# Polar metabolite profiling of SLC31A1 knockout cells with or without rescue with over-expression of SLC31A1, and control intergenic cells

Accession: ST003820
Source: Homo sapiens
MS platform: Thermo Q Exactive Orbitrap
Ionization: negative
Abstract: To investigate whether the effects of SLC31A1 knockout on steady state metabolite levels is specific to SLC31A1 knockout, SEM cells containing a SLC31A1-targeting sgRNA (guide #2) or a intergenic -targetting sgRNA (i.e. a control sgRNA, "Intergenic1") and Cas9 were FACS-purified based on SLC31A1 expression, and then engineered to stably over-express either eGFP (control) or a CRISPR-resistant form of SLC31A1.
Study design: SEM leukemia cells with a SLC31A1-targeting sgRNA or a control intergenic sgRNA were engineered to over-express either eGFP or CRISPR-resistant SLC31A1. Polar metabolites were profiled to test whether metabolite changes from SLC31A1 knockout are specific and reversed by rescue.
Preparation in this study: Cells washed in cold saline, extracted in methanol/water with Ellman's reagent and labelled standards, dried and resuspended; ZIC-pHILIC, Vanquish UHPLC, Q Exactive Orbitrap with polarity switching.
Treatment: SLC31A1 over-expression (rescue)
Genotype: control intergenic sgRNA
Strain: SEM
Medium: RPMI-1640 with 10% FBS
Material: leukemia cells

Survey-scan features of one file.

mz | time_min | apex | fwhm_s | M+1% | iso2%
90.750 | 5.98 | 2.6e5 | 8 | - | -
384.975 | 6.00 | 1.6e6 | 42 | - | -
351.979 | 6.01 | 3.0e6 | 3 | - | -
261.980 | 6.01 | 2.0e6 | 3 | - | -
172.958 | 6.01 | 1.6e6 | 8 | - | -
242.982 | 6.01 | 1.2e6 | 3 | - | -
362.974 | 6.01 | 8.0e5 | 25 | - | -
379.007 | 6.01 | 5.8e5 | 4 | - | -
395.169 | 6.01 | 5.5e5 | 6 | - | -
422.996 | 6.01 | 5.0e5 | 3 | - | -
394.916 | 6.01 | 5.0e5 | 6 | - | -
274.980 | 6.01 | 4.9e5 | 5 | - | -
89.026 | 6.01 | 4.6e5 | 10 | - | -
394.908 | 6.01 | 4.2e5 | 12 | - | -
245.971 | 6.01 | 3.3e5 | 6 | - | -
248.019 | 6.01 | 3.3e5 | 5 | - | -
87.996 | 6.01 | 3.2e5 | 6 | - | -
456.939 | 6.01 | 3.2e5 | 14 | - | -
147.030 | 6.01 | 2.6e5 | 6 | - | -
385.979 | 6.03 | 4.0e5 | 13 | - | -
362.963 | 6.03 | 2.9e5 | 8 | - | -
136.101 | 6.03 | 2.7e5 | 13 | - | -
154.981 | 6.03 | 2.6e5 | 19 | - | -
593.978 | 6.06 | 2.9e6 | 37 | 26 | -
80.780 | 6.06 | 1.4e6 | 32 | - | -
80.779 | 6.06 | 8.2e5 | 40 | - | -
134.047 | 6.06 | 5.6e5 | 62 | - | -
80.890 | 6.06 | 4.3e5 | 10 | - | -
318.036 | 6.06 | 4.1e5 | 11 | - | -
146.046 | 6.06 | 3.9e5 | 10 | - | -
88.988 | 6.06 | 3.3e5 | 46 | - | -
367.973 | 6.06 | 2.9e5 | 6 | - | -
153.991 | 6.08 | 6.3e5 | 11 | - | -
218.023 | 6.08 | 5.1e5 | 30 | - | -
112.999 | 6.08 | 4.2e5 | 29 | - | -
211.018 | 6.08 | 3.4e5 | 37 | - | -
183.013 | 6.11 | 5.7e5 | 75 | - | -
125.036 | 6.11 | 3.8e5 | 17 | - | -
309.916 | 6.11 | 3.3e5 | 8 | - | -
275.034 | 6.11 | 3.1e5 | 10 | - | -
220.007 | 6.11 | 2.8e5 | 11 | - | -
394.893 | 6.11 | 2.8e5 | 6 | - | -
537.010 | 6.11 | 2.6e5 | 13 | - | -
277.996 | 6.13 | 3.0e5 | 13 | - | -
122.025 | 6.14 | 8.7e5 | 22 | - | -
595.974 | 6.14 | 3.3e5 | 33 | - | -
121.030 | 6.14 | 2.8e5 | 13 | - | -
169.008 | 6.16 | 7.1e5 | 155 | - | -
154.996 | 6.16 | 6.9e5 | 14 | - | -
275.029 | 6.16 | 6.0e5 | 17 | - | -
363.012 | 6.16 | 4.9e5 | 13 | - | -
80.891 | 6.16 | 3.6e5 | 11 | - | -
84.444 | 6.16 | 3.5e5 | 21 | - | -
275.026 | 6.16 | 3.4e5 | 10 | - | -
129.019 | 6.16 | 3.3e5 | 11 | - | -
363.017 | 6.19 | 6.7e5 | 19 | - | -
153.031 | 6.19 | 3.9e5 | 33 | - | -
122.001 | 6.19 | 3.4e5 | 6 | - | -
198.986 | 6.19 | 3.0e5 | 22 | - | -
154.003 | 6.22 | 5.1e5 | 24 | - | -
157.123 | 6.22 | 5.0e5 | 45 | - | -
231.982 | 6.22 | 4.9e5 | 4 | - | -
199.010 | 6.22 | 4.7e5 | 8 | - | -
87.009 | 6.22 | 4.6e5 | 19 | - | -
198.041 | 6.22 | 4.5e5 | 19 | - | -
242.981 | 6.22 | 3.7e5 | 4 | - | -
91.029 | 6.22 | 3.7e5 | 30 | - | -
174.099 | 6.22 | 3.3e5 | 25 | - | -
83.025 | 6.24 | 3.9e5 | 14 | - | -
311.995 | 6.24 | 3.6e5 | 16 | - | -
362.963 | 6.24 | 3.5e5 | 5 | - | -
147.030 | 6.24 | 3.4e5 | 16 | - | -
112.015 | 6.24 | 3.1e5 | 48 | - | -
462.918 | 6.24 | 3.1e5 | 8 | - | -
781.951 | 6.24 | 2.7e5 | 13 | - | -
176.056 | 6.27 | 1.3e6 | 52 | - | -
464.004 | 6.27 | 9.7e5 | 44 | - | -
309.916 | 6.27 | 3.7e5 | 6 | - | -
544.945 | 6.27 | 2.6e5 | 6 | - | -
440.971 | 6.29 | 3.4e5 | 16 | - | -
115.021 | 6.30 | 4.2e5 | 41 | - | -
204.086 | 6.30 | 3.4e5 | 16 | - | -
802.928 | 6.32 | 4.1e5 | 27 | - | -
122.007 | 6.32 | 3.2e5 | 14 | - | -
203.083 | 6.35 | 2.4e6 | 21 | - | -
148.044 | 6.35 | 1.6e6 | 22 | - | -
157.062 | 6.35 | 1.2e6 | 33 | - | -
561.987 | 6.38 | 5.4e5 | 20 | - | -
185.987 | 6.38 | 4.2e5 | 22 | - | -
434.127 | 6.38 | 4.0e5 | 8 | - | -
139.015 | 6.38 | 3.7e5 | 46 | - | -
177.040 | 6.38 | 3.6e5 | 33 | - | -
95.025 | 6.38 | 2.7e5 | 25 | - | -
154.014 | 6.40 | 7.1e5 | 70 | - | -
129.019 | 6.40 | 4.5e5 | 21 | - | -
395.941 | 6.40 | 3.2e5 | 22 | - | -
171.000 | 6.40 | 3.0e5 | 24 | - | -
583.014 | 6.46 | 6.1e5 | 5 | 42 | -
813.923 | 6.46 | 4.5e5 | 16 | - | -
814.919 | 6.46 | 3.9e5 | 8 | - | -
87.996 | 6.46 | 3.3e5 | 30 | - | -
394.878 | 6.46 | 3.1e5 | 7 | - | -
231.982 | 6.46 | 3.0e5 | 8 | - | -
321.985 | 6.46 | 2.9e5 | 5 | - | -
154.057 | 6.48 | 2.0e6 | 24 | - | -
122.025 | 6.48 | 6.3e5 | 10 | - | -
99.009 | 6.48 | 2.9e5 | 21 | - | -
518.948 | 6.48 | 2.7e5 | 19 | - | -
428.932 | 6.51 | 5.7e5 | 58 | - | -
427.940 | 6.53 | 7.3e5 | 49 | - | -
301.020 | 6.56 | 4.3e5 | 24 | - | -
155.046 | 6.56 | 3.6e5 | 21 | - | -
153.991 | 6.56 | 3.4e5 | 11 | - | -
139.051 | 6.59 | 1.1e6 | 18 | - | -
122.025 | 6.59 | 6.8e5 | 10 | - | -
144.030 | 6.59 | 2.9e5 | 48 | - | -
153.992 | 6.61 | 3.6e5 | 8 | - | -
270.102 | 6.64 | 3.6e5 | 32 | - | -
395.015 | 6.64 | 3.0e5 | 17 | - | -
394.908 | 6.64 | 2.8e5 | 12 | - | -
123.902 | 6.67 | 3.6e5 | 51 | - | -
295.885 | 6.72 | 6.5e5 | 41 | - | -
122.025 | 6.72 | 5.7e5 | 5 | - | -
395.007 | 6.72 | 5.6e5 | 38 | - | -
498.951 | 6.72 | 4.8e5 | 24 | - | -
261.042 | 6.72 | 4.6e5 | 3 | - | -
394.916 | 6.72 | 4.3e5 | 31 | - | -
155.010 | 6.72 | 3.6e5 | 41 | - | -
87.996 | 6.72 | 3.2e5 | 5 | - | -
395.022 | 6.72 | 2.9e5 | 4 | - | -
112.004 | 6.72 | 2.7e5 | 37 | - | -
135.986 | 6.72 | 2.6e5 | 27 | - | -
179.056 | 6.75 | 2.8e5 | 32 | - | -
459.907 | 6.77 | 4.6e5 | 47 | - | -
122.025 | 6.80 | 6.1e5 | 5 | - | -
72.993 | 6.83 | 1.0e6 | 42 | - | -
99.006 | 6.85 | 4.6e5 | 38 | - | -
395.179 | 6.85 | 3.9e5 | 5 | - | -
422.996 | 6.85 | 3.4e5 | 3 | - | -
568.982 | 6.85 | 2.9e5 | 19 | - | -
87.996 | 6.85 | 2.9e5 | 10 | - | -
273.976 | 6.85 | 2.7e5 | 3 | - | -
154.003 | 6.85 | 2.7e5 | 11 | - | -
141.017 | 6.88 | 8.7e5 | 29 | - | -
75.009 | 6.96 | 1.7e6 | 16 | - | -
201.025 | 6.96 | 1.4e6 | 27 | 11 | -
213.013 | 6.96 | 4.0e5 | 6 | - | -
210.038 | 6.96 | 2.9e5 | 10 | - | -
461.904 | 6.96 | 2.7e5 | 38 | - | -
234.976 | 6.98 | 2.7e5 | 11 | - | -
434.128 | 6.99 | 1.7e6 | 8 | 16 | -
297.883 | 6.99 | 4.4e5 | 40 | - | -
217.083 | 6.99 | 3.8e5 | 8 | - | -
279.060 | 7.01 | 4.5e5 | 4 | - | -
163.025 | 7.01 | 2.6e6 | 11 | - | -
782.946 | 7.01 | 1.9e6 | 10 | - | -
87.009 | 7.01 | 1.5e6 | 6 | - | -
373.017 | 7.01 | 6.8e5 | 6 | - | -
129.032 | 7.01 | 5.0e5 | 6 | - | -
111.020 | 7.01 | 4.7e5 | 41 | - | -
364.947 | 7.01 | 4.0e5 | 6 | - | -
217.003 | 7.01 | 3.0e5 | 19 | - | -
379.992 | 7.01 | 2.6e5 | 5 | - | -
651.090 | 7.03 | 4.9e5 | 6 | 41 | -
421.014 | 7.03 | 2.8e5 | 6 | - | -
752.971 | 7.04 | 3.3e6 | 6 | 38 | -
595.976 | 7.04 | 3.3e6 | 8 | 24 | 13
386.973 | 7.04 | 2.9e6 | 8 | 13 | 7
173.009 | 7.04 | 2.8e6 | 10 | - | -
760.964 | 7.04 | 2.0e6 | 11 | 31 | -
744.986 | 7.04 | 1.9e6 | 6 | - | -
389.012 | 7.04 | 1.8e6 | 6 | 24 | 11
774.959 | 7.04 | 1.6e6 | 8 | 38 | -
318.064 | 7.04 | 1.4e6 | 5 | - | -
117.019 | 7.04 | 1.4e6 | 27 | - | -
291.008 | 7.04 | 1.3e6 | 6 | - | -
116.035 | 7.04 | 1.3e6 | 10 | - | -
91.249 | 7.04 | 1.1e6 | 6 | - | -
229.959 | 7.04 | 1.1e6 | 5 | - | -
122.007 | 7.04 | 9.8e5 | 8 | - | -
567.020 | 7.04 | 9.8e5 | 6 | - | -
368.981 | 7.04 | 9.4e5 | 5 | - | -
201.040 | 7.04 | 9.2e5 | 6 | - | -
150.017 | 7.04 | 7.4e5 | 11 | - | -
185.057 | 7.04 | 6.9e5 | 6 | - | -
255.996 | 7.04 | 6.9e5 | 6 | - | -
74.025 | 7.04 | 6.8e5 | 10 | - | -
319.047 | 7.04 | 6.7e5 | 6 | - | -
569.976 | 7.04 | 5.7e5 | 3 | - | -
537.010 | 7.04 | 5.6e5 | 6 | - | -
134.049 | 7.04 | 5.2e5 | 8 | - | -
359.002 | 7.04 | 5.2e5 | 6 | - | -
335.043 | 7.04 | 5.2e5 | 6 | - | -
187.072 | 7.04 | 5.1e5 | 6 | - | -
328.013 | 7.04 | 4.7e5 | 8 | - | -
784.943 | 7.04 | 4.6e5 | 8 | - | -
442.969 | 7.04 | 4.4e5 | 6 | - | -
306.064 | 7.04 | 4.0e5 | 3 | - | -
632.997 | 7.04 | 4.0e5 | 5 | - | -
307.047 | 7.04 | 3.9e5 | 8 | - | -
266.999 | 7.04 | 3.9e5 | 6 | - | -
263.041 | 7.04 | 3.8e5 | 7 | - | -
181.025 | 7.04 | 3.6e5 | 46 | - | -
417.008 | 7.04 | 3.5e5 | 5 | - | -
235.046 | 7.04 | 3.4e5 | 8 | - | -
317.067 | 7.04 | 3.2e5 | 5 | - | -
229.035 | 7.04 | 2.8e5 | 8 | - | -
467.969 | 7.04 | 2.7e5 | 6 | - | -
114.020 | 7.04 | 2.7e5 | 6 | - | -
256.046 | 7.04 | 2.7e5 | 3 | - | -
291.053 | 7.06 | 8.3e5 | 6 | - | -
337.058 | 7.06 | 5.8e5 | 5 | - | -
559.034 | 7.06 | 4.6e5 | 6 | - | -
557.018 | 7.06 | 4.2e5 | 5 | - | -
377.073 | 7.06 | 3.9e5 | 8 | - | -
365.010 | 7.07 | 2.7e6 | 3 | - | -
139.999 | 7.07 | 1.9e6 | 10 | - | -
378.988 | 7.07 | 1.7e6 | 6 | - | -
365.022 | 7.07 | 1.6e6 | 5 | - | -
119.035 | 7.07 | 1.5e6 | 8 | - | -
133.014 | 7.07 | 1.4e6 | 8 | - | -
140.986 | 7.07 | 1.2e6 | 5 | - | -
153.030 | 7.07 | 1.2e6 | 8 | - | -
124.991 | 7.07 | 1.2e6 | 6 | - | -
103.004 | 7.07 | 9.3e5 | 5 | - | -
162.041 | 7.07 | 8.6e5 | 10 | - | -
349.059 | 7.07 | 8.6e5 | 5 | - | -
130.014 | 7.07 | 8.5e5 | 8 | - | -
101.024 | 7.07 | 7.7e5 | 35 | - | -
142.015 | 7.07 | 7.1e5 | 10 | - | -
125.036 | 7.07 | 7.0e5 | 11 | - | -
468.964 | 7.07 | 6.9e5 | 6 | - | -
123.020 | 7.07 | 6.7e5 | 10 | - | -
348.074 | 7.07 | 6.1e5 | 5 | - | -
275.041 | 7.07 | 6.1e5 | 5 | - | -
309.046 | 7.07 | 6.1e5 | 6 | - | -
364.807 | 7.07 | 6.0e5 | 5 | - | -
183.041 | 7.07 | 6.0e5 | 6 | - | -
342.983 | 7.07 | 5.2e5 | 8 | - | -
123.015 | 7.07 | 4.9e5 | 10 | - | -
365.029 | 7.07 | 4.7e5 | 6 | - | -
154.996 | 7.07 | 4.7e5 | 14 | - | -
234.062 | 7.07 | 4.3e5 | 6 | - | -
324.018 | 7.07 | 4.1e5 | 6 | - | -
466.002 | 7.07 | 3.9e5 | 8 | - | -
351.011 | 7.07 | 3.4e5 | 5 | - | -
297.009 | 7.07 | 3.4e5 | 5 | - | -
402.947 | 7.07 | 3.1e5 | 8 | - | -
393.049 | 7.07 | 3.1e5 | 3 | - | -
241.020 | 7.09 | 2.6e6 | 6 | 15 | -
230.048 | 7.09 | 1.2e6 | 5 | 27 | -
292.011 | 7.09 | 1.0e6 | 7 | - | -
536.959 | 7.09 | 4.3e5 | 6 | - | -
395.063 | 7.09 | 2.7e5 | 6 | - | -
167.005 | 7.09 | 1.9e6 | 8 | - | -
150.002 | 7.09 | 1.8e6 | 10 | - | -
247.027 | 7.09 | 1.4e6 | 6 | - | -
197.030 | 7.09 | 1.3e6 | 10 | - | -
520.964 | 7.09 | 9.4e5 | 6 | - | -
203.037 | 7.09 | 6.9e5 | 5 | - | -
217.035 | 7.09 | 5.9e5 | 10 | - | -
109.041 | 7.09 | 5.7e5 | 29 | - | -
246.030 | 7.09 | 5.0e5 | 6 | - | -
172.025 | 7.09 | 4.1e5 | 8 | - | -
231.032 | 7.09 | 3.9e5 | 5 | - | -
198.986 | 7.09 | 3.5e5 | 6 | - | -
176.056 | 7.09 | 3.1e5 | 8 | - | -
586.993 | 7.09 | 2.9e5 | 6 | - | -
323.006 | 7.09 | 2.9e5 | 8 | - | -
89.024 | 7.12 | 3.6e6 | 27 | - | -
625.950 | 7.12 | 3.6e6 | 92 | - | -
416.947 | 7.12 | 2.9e6 | 3 | - | -
277.037 | 7.12 | 2.5e6 | 8 | 14 | -
275.979 | 7.12 | 2.2e6 | 3 | - | -
122.991 | 7.12 | 2.0e6 | 6 | - | -
273.976 | 7.12 | 1.9e6 | 3 | 41 | -
793.936 | 7.12 | 1.8e6 | 5 | - | -
527.008 | 7.12 | 1.7e6 | 6 | 21 | 7
269.039 | 7.12 | 1.5e6 | 3 | - | -
303.974 | 7.12 | 1.4e6 | 3 | - | -
261.042 | 7.12 | 1.3e6 | 4 | - | -
173.026 | 7.12 | 1.3e6 | 6 | - | -
398.956 | 7.12 | 1.3e6 | 3 | - | -
110.991 | 7.12 | 1.2e6 | 6 | - | -
381.970 | 7.12 | 7.2e5 | 10 | - | -
261.996 | 7.12 | 6.9e5 | 4 | - | -
261.980 | 7.12 | 6.8e5 | 4 | - | -
232.973 | 7.12 | 5.7e5 | 8 | - | -
296.476 | 7.12 | 5.6e5 | 5 | - | -
151.994 | 7.12 | 5.5e5 | 14 | - | -
379.006 | 7.12 | 5.3e5 | 3 | - | -
394.756 | 7.12 | 5.0e5 | 7 | - | -
321.985 | 7.12 | 4.8e5 | 5 | - | -
185.969 | 7.12 | 4.3e5 | 8 | - | -
317.032 | 7.12 | 3.6e5 | 12 | - | -
277.057 | 7.12 | 3.3e5 | 6 | - | -
232.925 | 7.12 | 3.1e5 | 5 | - | -
256.236 | 7.12 | 2.8e5 | 7 | - | -
525.011 | 7.12 | 2.6e5 | 5 | - | -
353.036 | 7.12 | 2.6e5 | 14 | - | -
554.984 | 7.14 | 1.4e6 | 6 | 21 | -
534.994 | 7.14 | 6.4e5 | 6 | 30 | -
630.982 | 7.14 | 2.9e5 | 5 | - | -
101.005 | 7.15 | 8.1e5 | 10 | - | -
276.041 | 7.15 | 5.8e5 | 7 | 25 | 60
304.048 | 7.15 | 5.2e5 | 10 | - | -
323.975 | 7.15 | 5.2e5 | 8 | - | -
178.982 | 7.15 | 4.0e5 | 8 | - | -
243.023 | 7.15 | 3.0e5 | 7 | - | -
553.987 | 7.15 | 3.0e5 | 5 | - | -
321.018 | 7.17 | 3.8e5 | 11 | - | -
251.997 | 7.17 | 3.4e5 | 10 | - | -
244.015 | 7.17 | 3.3e6 | 8 | - | -
363.038 | 7.17 | 2.8e6 | 11 | 13 | 5
362.042 | 7.17 | 7.3e5 | 10 | - | -
333.027 | 7.17 | 5.5e5 | 10 | - | -
111.009 | 7.17 | 3.1e5 | 22 | - | -
157.123 | 7.17 | 3.0e5 | 49 | - | -
88.988 | 7.17 | 3.0e5 | 46 | - | -
556.982 | 7.20 | 2.6e6 | 14 | 24 | -
174.041 | 7.20 | 1.8e6 | 19 | - | -
660.956 | 7.20 | 8.0e5 | 11 | 28 | -
345.008 | 7.20 | 5.0e5 | 6 | - | -
94.030 | 7.20 | 4.8e5 | 10 | - | -
161.001 | 7.20 | 4.4e5 | 6 | - | -
119.016 | 7.20 | 3.3e5 | 6 | - | -
295.987 | 7.20 | 2.6e5 | 4 | - | -
182.991 | 7.20 | 2.6e5 | 6 | - | -
442.959 | 7.22 | 6.2e5 | 6 | - | -
426.999 | 7.22 | 6.1e5 | 8 | 22 | -
270.006 | 7.22 | 3.5e5 | 11 | - | -
71.014 | 7.23 | 3.3e6 | 11 | 5 | -
387.821 | 7.23 | 2.4e6 | 11 | - | -
100.012 | 7.23 | 1.6e6 | 10 | - | -
192.051 | 7.23 | 1.4e6 | 11 | - | -
389.819 | 7.23 | 1.2e6 | 11 | - | -
259.027 | 7.23 | 1.1e6 | 13 | 11 | -
362.054 | 7.23 | 4.7e5 | 9 | - | -
391.994 | 7.23 | 4.2e5 | 13 | 23 | -
115.004 | 7.23 | 3.7e5 | 8 | - | -
258.030 | 7.23 | 3.2e5 | 7 | - | -
75.011 | 7.23 | 3.0e5 | 6 | - | -
101.013 | 7.23 | 3.0e5 | 6 | - | -
316.739 | 7.25 | 4.6e5 | 8 | - | -
103.004 | 7.25 | 2.0e6 | 27 | - | -
76.970 | 7.25 | 1.6e6 | 13 | - | -
215.838 | 7.25 | 1.2e6 | 11 | - | -
360.971 | 7.25 | 1.1e6 | 18 | - | -
151.026 | 7.25 | 1.0e6 | 10 | - | -
304.036 | 7.25 | 1.0e6 | 12 | - | -
342.960 | 7.25 | 5.5e5 | 12 | - | -
361.023 | 7.28 | 8.4e5 | 13 | 12 | -
522.878 | 7.28 | 5.4e5 | 8 | 12 | -
217.836 | 7.28 | 5.2e5 | 10 | - | -
359.975 | 7.28 | 2.9e5 | 13 | - | -
327.959 | 7.30 | 4.0e5 | 12 | - | -
333.057 | 7.31 | 9.4e5 | 7 | 16 | -
341.044 | 7.31 | 5.8e5 | 8 | - | -
185.057 | 7.31 | 4.2e5 | 13 | - | -
204.051 | 7.33 | 2.0e6 | 14 | 11 | -
148.994 | 7.33 | 7.6e5 | 10 | - | -
586.993 | 7.33 | 3.1e5 | 10 | 35 | -
197.977 | 7.33 | 3.1e5 | 11 | - | -
233.030 | 7.36 | 2.8e6 | 10 | - | -
191.020 | 7.36 | 2.3e6 | 11 | 7 | -
129.019 | 7.36 | 1.7e6 | 13 | - | -
127.051 | 7.36 | 6.3e5 | 22 | - | -
291.025 | 7.36 | 4.1e5 | 16 | - | -
372.971 | 7.36 | 3.6e5 | 7 | - | -
355.001 | 7.36 | 2.7e5 | 14 | - | -
120.070 | 7.39 | 2.9e6 | 11 | - | -
298.003 | 7.39 | 2.8e6 | 14 | 13 | 5
245.039 | 7.39 | 1.5e6 | 19 | - | -
548.969 | 7.39 | 1.1e6 | 10 | 25 | 12
155.046 | 7.39 | 8.2e5 | 33 | - | -
294.994 | 7.39 | 6.0e5 | 8 | - | -
167.994 | 7.39 | 3.6e5 | 22 | - | -
86.025 | 7.39 | 3.0e5 | 22 | - | -
103.999 | 7.39 | 2.6e5 | 5 | - | -
290.033 | 7.41 | 1.5e6 | 14 | 11 | -
153.991 | 7.41 | 3.3e5 | 8 | - | -
234.034 | 7.41 | 2.8e5 | 8 | - | -
215.067 | 7.41 | 2.7e5 | 24 | - | -
139.051 | 7.41 | 2.6e5 | 30 | - | -
625.950 | 7.44 | 3.3e6 | 23 | - | -
330.015 | 7.44 | 2.8e6 | 4 | - | -
394.987 | 7.44 | 1.7e6 | 5 | - | -
394.931 | 7.44 | 1.1e6 | 5 | - | -
274.000 | 7.44 | 1.0e6 | 3 | - | -
426.955 | 7.44 | 7.8e5 | 23 | - | -
363.038 | 7.44 | 7.4e5 | 3 | - | -
228.012 | 7.44 | 6.9e5 | 4 | - | -
812.920 | 7.44 | 6.5e5 | 5 | - | -
269.039 | 7.44 | 5.8e5 | 3 | - | -
303.974 | 7.44 | 5.6e5 | 3 | - | -
232.925 | 7.44 | 4.9e5 | 5 | - | -
398.956 | 7.44 | 4.9e5 | 22 | - | -
273.977 | 7.44 | 4.7e5 | 3 | - | -
87.885 | 7.44 | 4.5e5 | 10 | - | -
321.985 | 7.44 | 4.4e5 | 3 | - | -
